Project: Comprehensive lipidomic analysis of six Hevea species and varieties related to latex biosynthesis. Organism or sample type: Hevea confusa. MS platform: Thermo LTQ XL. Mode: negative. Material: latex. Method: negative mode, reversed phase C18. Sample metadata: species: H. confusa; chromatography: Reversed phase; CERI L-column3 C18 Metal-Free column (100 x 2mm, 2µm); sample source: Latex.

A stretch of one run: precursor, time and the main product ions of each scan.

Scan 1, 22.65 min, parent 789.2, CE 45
strong (>30%): 789.2
medium (5-30%): 550.3 473.8 358.2 340.0 330.5 181.6 151.8 142.4 137.0 124.8 106.2

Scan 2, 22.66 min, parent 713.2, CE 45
strong (>30%): 713.2 669.2
medium (5-30%): 505.0 456.0 308.9 265.9 260.6 226.4 183.8 152.3 119.7 119.1 112.5 103.2

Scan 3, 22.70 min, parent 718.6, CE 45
strong (>30%): 718.6 682.6
medium (5-30%): 418.0 401.5 316.0 293.0 290.4 272.2 253.3 207.4 185.2 184.2 142.9 139.9

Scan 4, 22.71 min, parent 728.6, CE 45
strong (>30%): 682.6
medium (5-30%): 567.5 514.2 459.2 352.6 245.8 201.4 200.1 192.4 177.0 145.5 136.9 113.4 104.1

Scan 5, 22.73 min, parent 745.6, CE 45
strong (>30%): 745.6 599.6 561.8 485.1 450.0 280.3 264.1 209.6 199.6 177.2 151.2 144.5 125.4 113.3

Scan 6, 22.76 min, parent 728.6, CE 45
strong (>30%): 682.6 608.2 577.7 456.1 456.1 373.9 347.3 233.4 220.2 189.1 126.0 125.7 123.0 123.0

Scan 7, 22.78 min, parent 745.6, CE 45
strong (>30%): 564.5 436.3 381.5 355.6 293.0 240.1 237.3 175.9 165.0 155.7 148.1 147.1 130.5 103.1

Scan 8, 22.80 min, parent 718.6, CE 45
strong (>30%): 718.6 679.2 612.5 469.7 447.1 360.4 248.2 239.1 156.4 140.8 108.0 105.6 105.4 103.1

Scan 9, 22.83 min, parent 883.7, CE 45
strong (>30%): 883.7 881.2 833.1 674.2 608.0 509.8 471.9 419.2 250.0 178.0 166.5 142.6 103.9 103.4

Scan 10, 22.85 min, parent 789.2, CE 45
strong (>30%): 789.2
medium (5-30%): 726.7 515.0 497.3 497.1 454.9 337.8 296.1 258.8 234.5 222.6 199.7 137.0 104.0

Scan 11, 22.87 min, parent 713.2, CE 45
strong (>30%): 713.2 670.2 669.2 574.4 330.2
medium (5-30%): 652.1 491.3 389.2 333.2 239.8 211.1 207.0 202.9 167.7

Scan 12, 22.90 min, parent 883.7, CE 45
strong (>30%): 883.7 881.2 248.1 163.9
medium (5-30%): 633.4 590.5 571.9 557.3 331.3 254.5 241.8 157.8 134.6 120.0

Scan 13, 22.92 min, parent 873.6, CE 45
strong (>30%): 873.6 767.1 747.7 586.1 419.3 328.3 311.5 301.3 244.0 235.5 206.8 165.3 144.2 100.0

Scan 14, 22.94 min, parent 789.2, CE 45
strong (>30%): 789.2
medium (5-30%): 569.9 503.5 496.9 490.5 413.4 381.0 270.7 239.4 222.6 200.0 158.6 146.0 120.6

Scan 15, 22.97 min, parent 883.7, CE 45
strong (>30%): 883.7 881.2 542.5 532.3 515.4 514.9 284.5 280.3 249.5 220.3 174.6 148.0 126.2 125.9

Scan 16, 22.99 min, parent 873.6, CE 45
strong (>30%): 438.8 327.8 296.6 220.8 218.9 204.5 187.9 163.5 162.8 157.7 113.7 112.8 107.1

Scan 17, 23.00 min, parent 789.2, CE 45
strong (>30%): 789.2
medium (5-30%): 750.3 631.1 567.7 452.5 365.8 345.7 274.1 232.8 216.0 150.0 127.6 119.4 101.0

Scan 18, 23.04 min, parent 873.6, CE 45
strong (>30%): 795.8 759.4 307.6 298.1 276.4 266.2 232.9 190.2 153.5 133.6 114.1

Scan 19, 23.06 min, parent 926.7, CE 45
strong (>30%): 926.7 880.7 804.2 760.8 478.6 465.1 390.1 316.2 222.9 206.8 145.4 137.6 126.7 119.8

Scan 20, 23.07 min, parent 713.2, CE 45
strong (>30%): 713.2 669.2 497.8 423.3 363.5 355.8 313.3 248.8 235.7 214.8 204.0 137.6 124.6 107.2

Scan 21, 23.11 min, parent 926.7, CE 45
strong (>30%): 926.7 880.7 452.3 386.3 336.5 308.6 295.3 281.2 215.8 126.3 119.3 119.3
medium (5-30%): 767.2 391.2

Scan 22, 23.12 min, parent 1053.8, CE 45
strong (>30%): 1053.8 913.0 279.2 260.5 181.1 174.0 148.0
medium (5-30%): 684.0 479.9 274.6 230.6 186.0 115.9 104.4

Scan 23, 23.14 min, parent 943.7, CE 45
strong (>30%): 823.4 653.0 540.9 358.9 307.6 302.1 274.4 247.1 224.4 181.4 165.2 163.2 153.1 150.0

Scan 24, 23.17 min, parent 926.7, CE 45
strong (>30%): 880.7 281.2 231.6 227.8 140.6
medium (5-30%): 493.9 485.9 204.5 178.5 155.0 146.2 134.5 114.9 110.6

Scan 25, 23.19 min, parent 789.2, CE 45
strong (>30%): 789.2
medium (5-30%): 682.7 368.0 351.3 273.1 263.6 250.9 194.6 194.3 155.5 143.8 131.3 114.5 109.2

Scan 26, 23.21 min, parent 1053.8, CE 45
strong (>30%): 1053.8 625.1 449.2 437.4 411.1 304.9 283.4 276.8 275.1 250.0 194.5 185.2 130.7 107.8

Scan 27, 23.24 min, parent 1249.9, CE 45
strong (>30%): 1129.3 1010.2 644.4 438.8 364.9 279.2 227.2 155.7 153.5 116.7 101.5

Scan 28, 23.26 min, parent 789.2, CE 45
strong (>30%): 789.2
medium (5-30%): 662.1 647.3 226.9 226.4 213.2 197.2 141.1 115.2

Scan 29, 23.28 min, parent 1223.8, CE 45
strong (>30%): 1218.9 1129.3 978.3 560.7 524.0 518.7 509.5 359.1 338.2 300.7 240.4 163.1 144.0 121.5

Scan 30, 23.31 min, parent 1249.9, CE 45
strong (>30%): 1162.9 1129.3 281.2 279.2 269.1 193.2 126.6
medium (5-30%): 746.7 611.2 552.1 296.7 253.2 245.2 131.6

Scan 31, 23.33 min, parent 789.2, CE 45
strong (>30%): 789.2
medium (5-30%): 728.8 369.5 329.9 300.6 273.9 195.6 169.6 146.9 138.4 113.5

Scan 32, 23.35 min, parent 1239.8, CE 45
strong (>30%): 942.8 814.2 650.0 616.9 606.1 468.2 355.7 326.8 278.5 226.6 167.8 151.9 126.9 106.3

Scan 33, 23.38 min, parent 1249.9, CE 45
strong (>30%): 1198.1 1129.4 764.7 641.8 576.0 564.6 534.3 516.9 279.2 255.2 227.2 211.5 179.7 120.0

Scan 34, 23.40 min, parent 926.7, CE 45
strong (>30%): 681.6 360.7 286.4 254.9 246.2 225.0 222.7 185.5 185.4 172.3 163.9 140.5 132.9 126.9

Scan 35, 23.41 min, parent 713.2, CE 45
strong (>30%): 713.2 707.9 669.2 463.7 308.2 237.0
medium (5-30%): 310.4 281.1 259.2 164.4 162.6 160.2 136.8 107.1

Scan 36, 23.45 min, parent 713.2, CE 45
strong (>30%): 713.2 669.2 620.6 604.7 541.1 130.8 126.6
medium (5-30%): 501.1 474.8 224.6 150.7 118.3 111.7 101.4

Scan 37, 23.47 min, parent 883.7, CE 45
strong (>30%): 881.3 676.8 599.1 429.4 361.8 350.2 294.7 284.4 277.6 259.2 173.0 171.1 149.6 122.0

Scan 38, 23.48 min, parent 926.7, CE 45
strong (>30%): 884.4 373.6 323.8 277.4 209.0 174.8 171.3 140.3 128.6 127.0 125.4 117.5 114.1 107.7

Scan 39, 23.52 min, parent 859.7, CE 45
strong (>30%): 859.7 818.8 741.7 732.0 474.4 373.9 251.0 243.7 214.1 195.5 172.9 151.0 111.4 107.5

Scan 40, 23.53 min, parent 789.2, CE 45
strong (>30%): 789.2
medium (5-30%): 775.3 510.7 418.9 370.5 349.9 236.5 160.1 138.2 120.0 103.3 102.4

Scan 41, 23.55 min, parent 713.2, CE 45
strong (>30%): 713.2
medium (5-30%): 669.2 551.7 486.8 383.3 353.0 341.0 283.6 272.2 255.8 155.2 147.9 137.6 129.6

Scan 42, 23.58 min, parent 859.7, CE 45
strong (>30%): 733.4 541.5 349.3 258.9 255.4 253.8 233.5 229.3 157.5 130.2 120.6 113.1 110.1 106.7

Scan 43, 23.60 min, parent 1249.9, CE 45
strong (>30%): 1129.4 1074.1 839.2 345.8 307.7 306.3 254.1 229.8 212.1 186.6 179.8 169.9 101.8 101.3

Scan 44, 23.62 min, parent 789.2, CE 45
strong (>30%): 789.2
medium (5-30%): 650.5 579.0 464.7 429.1 364.5 314.3 308.7 238.3 207.4 171.7 142.4 128.2 126.8

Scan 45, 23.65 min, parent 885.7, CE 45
strong (>30%): 885.7
medium (5-30%): 646.6 491.9 467.0 448.0 411.9 349.2 318.7 292.1 287.2 186.5 139.2 127.8 115.8

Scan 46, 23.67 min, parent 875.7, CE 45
strong (>30%): 875.7 757.5 669.9 407.6 385.6 302.3 221.3 174.1 158.7 112.6 103.5 102.9

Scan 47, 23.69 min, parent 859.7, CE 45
strong (>30%): 847.8 657.4 637.0 372.9 313.9 233.5 196.3 188.0 171.0 155.9 150.1 142.9 118.3 103.8

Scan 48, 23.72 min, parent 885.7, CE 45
strong (>30%): 885.7
medium (5-30%): 753.5 431.7 337.9 288.1 265.3 227.5 198.1 173.2 149.5 128.7 112.9 102.8 102.3

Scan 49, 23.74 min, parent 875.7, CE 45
strong (>30%): 875.7 870.7 570.4 345.2 344.8 342.4 309.3 299.8 185.6 179.8 171.2 148.1 143.0 114.6

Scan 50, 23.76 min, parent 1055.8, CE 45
strong (>30%): 1055.8
medium (5-30%): 957.0 825.7 765.3 631.4 549.0 544.2 481.4 417.4 401.8 312.6 219.0 204.8 130.7

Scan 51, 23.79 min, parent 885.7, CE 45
strong (>30%): 885.7 876.8 872.6 762.9 616.9 538.7 372.9 183.4 174.6 173.1 169.4 164.7 118.1 115.8

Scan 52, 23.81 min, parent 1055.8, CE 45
strong (>30%): 1055.8
medium (5-30%): 915.4 280.7 279.2 268.6 238.3 151.2 145.6 144.5 138.3 131.4 118.8 105.8 105.4

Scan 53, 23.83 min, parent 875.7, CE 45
strong (>30%): 757.6 723.8 624.4 507.0 487.3 457.2 452.8 191.0 173.1 158.3 152.4 146.4 110.1 104.8

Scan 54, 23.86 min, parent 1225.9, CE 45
strong (>30%): 1171.1 1129.4 1106.1 904.9 848.1 440.2 360.3 281.2 279.2 274.0 233.6 191.1 121.2 104.8

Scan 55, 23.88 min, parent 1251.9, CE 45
strong (>30%): 1129.4 927.3 537.1 281.2 279.2
medium (5-30%): 837.9 620.3 395.1 327.3 187.1 182.4 176.5 111.3 107.5

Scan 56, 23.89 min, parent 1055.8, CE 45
strong (>30%): 1055.8
medium (5-30%): 1000.6 938.9 835.4 697.3 608.3 358.0 277.2 210.6 199.3 181.5 162.1 149.9 136.7

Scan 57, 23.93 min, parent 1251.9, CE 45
strong (>30%): 1129.3 281.2 279.2
medium (5-30%): 653.1 545.9 492.8 441.5 401.4 280.0 261.7 139.8 131.6 123.7 119.6

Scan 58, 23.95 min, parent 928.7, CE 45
strong (>30%): 928.7 882.7 283.3
medium (5-30%): 737.4 585.6 518.9 443.4 345.1 297.3 224.7 202.4 176.3 145.5 140.8

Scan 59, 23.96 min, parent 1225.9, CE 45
strong (>30%): 1129.4 705.2 415.9 390.2 260.1 246.9 212.7 200.1 144.9 136.3 131.9 119.1 107.6 103.4

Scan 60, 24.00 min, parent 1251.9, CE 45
strong (>30%): 1205.8 1186.2 1129.4 891.0 281.2 279.2 233.4 200.6 188.5 177.2 166.7 119.7 110.7 109.8
